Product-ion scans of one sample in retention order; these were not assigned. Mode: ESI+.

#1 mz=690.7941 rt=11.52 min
687.475  1.00
687.141  0.98
687.810  0.63
688.145  0.22
686.809  0.09
688.476  0.06
679.465  0.03
249.065  0.03

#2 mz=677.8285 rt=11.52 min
365.138  1.00
337.106  0.37
467.312  0.31
447.297  0.30
438.290  0.28
389.250  0.26
380.248  0.26
409.267  0.25
496.333  0.23
505.339  0.22
525.350  0.21
175.134  0.20
366.140  0.19
621.420  0.19
117.091  0.17
467.815  0.17
563.377  0.16
409.774  0.15

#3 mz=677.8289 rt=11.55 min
365.138  1.00
337.106  0.40
447.297  0.36
438.289  0.33
467.312  0.33
117.091  0.28
389.252  0.28
409.273  0.27
380.249  0.26
496.335  0.25
505.341  0.24
366.140  0.19
525.355  0.19
467.814  0.17
175.134  0.17
438.790  0.16
563.377  0.16
409.766  0.15

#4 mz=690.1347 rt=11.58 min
687.141  1.00
686.808  0.59
687.476  0.59
687.810  0.32
688.142  0.09
688.478  0.04

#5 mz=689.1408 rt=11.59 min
687.141  1.00
686.807  0.86
687.475  0.59

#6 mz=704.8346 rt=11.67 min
365.139  1.00
679.468  0.14
366.144  0.14
409.276  0.14
447.295  0.13
380.243  0.12
389.254  0.11
496.328  0.10
438.797  0.09
438.286  0.09
505.339  0.09
621.417  0.09
554.875  0.09
117.093  0.08
115.076  0.08
186.126  0.07
506.346  0.06
525.846  0.06

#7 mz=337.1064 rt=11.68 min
337.105  1.00
335.184  0.14
335.222  0.05

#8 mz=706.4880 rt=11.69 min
706.489  1.00
365.137  0.48
366.138  0.08
389.253  0.08
447.296  0.07
467.816  0.07
438.289  0.07
467.302  0.05
563.379  0.05
117.091  0.05
409.770  0.05
525.354  0.05
351.228  0.05
380.249  0.05
496.330  0.05
496.836  0.05
679.462  0.04
409.272  0.04

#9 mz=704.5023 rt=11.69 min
365.137  1.00
389.250  0.24
366.140  0.22
467.311  0.20
117.093  0.19
175.137  0.16
409.273  0.15
380.247  0.14
313.206  0.14
447.297  0.14
496.329  0.13
679.460  0.12
563.378  0.12
621.419  0.11
157.108  0.11
437.284  0.11
438.797  0.11
554.375  0.10

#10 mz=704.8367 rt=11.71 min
365.137  1.00
621.420  0.23
438.293  0.23
496.338  0.14
679.455  0.14
389.249  0.14
467.312  0.13
409.269  0.13
117.091  0.13
438.789  0.11
371.241  0.11
380.249  0.10
157.123  0.10
525.354  0.09
99.081  0.09
429.280  0.08
175.134  0.08
351.729  0.08

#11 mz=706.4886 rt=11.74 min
706.488  1.00
365.137  0.20
467.311  0.08
438.288  0.07
409.272  0.05
679.463  0.05
496.334  0.05
447.292  0.05
467.813  0.05
389.251  0.04
525.352  0.04
380.244  0.04
505.336  0.04
563.377  0.03
621.426  0.03
351.230  0.03
448.302  0.03
554.375  0.03

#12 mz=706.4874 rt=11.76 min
706.488  1.00
365.136  0.15
467.311  0.06
621.418  0.05
447.296  0.05
438.289  0.04
409.270  0.04
679.460  0.04
117.091  0.04
505.334  0.04
438.794  0.04
496.331  0.04
389.257  0.04
380.247  0.04
525.355  0.03
366.140  0.03
496.833  0.03
563.379  0.03

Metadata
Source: Homo sapiens
Mass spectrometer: maXis
Preparation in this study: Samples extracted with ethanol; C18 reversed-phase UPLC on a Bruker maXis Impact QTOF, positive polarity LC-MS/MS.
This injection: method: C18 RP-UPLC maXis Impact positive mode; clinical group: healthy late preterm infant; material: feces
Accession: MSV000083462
